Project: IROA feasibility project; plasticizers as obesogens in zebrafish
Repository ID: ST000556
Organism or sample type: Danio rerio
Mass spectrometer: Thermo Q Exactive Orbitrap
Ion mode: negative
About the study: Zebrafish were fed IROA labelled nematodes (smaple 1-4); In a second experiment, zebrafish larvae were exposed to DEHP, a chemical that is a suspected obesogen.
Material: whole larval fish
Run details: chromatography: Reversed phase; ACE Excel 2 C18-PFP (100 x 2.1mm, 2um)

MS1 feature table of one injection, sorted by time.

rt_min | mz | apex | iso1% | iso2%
10.07 | 347.244 | 8.1e4 | 18 | -
10.07 | 215.128 | 2.4e4 | - | -
10.07 | 146.961 | 1.1e5 | - | -
10.07 | 158.978 | 9.4e4 | - | -
10.08 | 175.959 | 8.0e4 | - | -
10.09 | 361.140 | 1.2e5 | 21 | 2
10.09 | 249.022 | 5.2e4 | 20 | -
10.09 | 336.074 | 3.5e4 | 28 | -
10.09 | 259.155 | 2.3e4 | 10 | -
10.10 | 198.936 | 2.3e4 | - | -
10.10 | 121.030 | 2.9e4 | - | -
10.11 | 310.930 | 7.7e4 | - | -
10.11 | 83.024 | 9.1e4 | - | -
10.11 | 304.914 | 5.0e4 | - | -
10.12 | 166.924 | 5.0e4 | - | -
10.13 | 90.998 | 2.6e4 | - | -
10.14 | 143.035 | 6.2e4 | 9 | -
10.14 | 186.041 | 4.5e4 | - | -
10.15 | 260.113 | 4.0e4 | 14 | -
10.15 | 257.139 | 3.7e4 | 19 | -
10.15 | 227.129 | 1.8e4 | - | -
10.15 | 112.998 | 7.5e4 | - | -
10.16 | 251.096 | 5.7e4 | 10 | -
10.19 | 164.957 | 6.5e4 | - | -
10.19 | 176.952 | 2.1e4 | - | -
10.21 | 533.130 | 2.1e4 | 28 | -
10.21 | 514.895 | 2.0e4 | - | -
10.23 | 112.989 | 6.1e4 | - | -
10.23 | 187.097 | 3.4e4 | - | -
10.23 | 164.927 | 1.5e5 | - | -
10.24 | 215.128 | 1.5e5 | 13 | -
10.24 | 93.007 | 3.2e4 | - | -
10.25 | 347.243 | 7.1e4 | 18 | -
10.25 | 239.093 | 3.4e4 | 18 | -
10.25 | 171.103 | 1.9e4 | - | -
10.25 | 90.998 | 2.5e4 | - | -
10.26 | 181.087 | 3.0e4 | - | -
10.27 | 271.154 | 2.3e4 | 21 | -
10.27 | 93.008 | 3.8e4 | - | -
10.28 | 155.071 | 3.6e4 | - | -
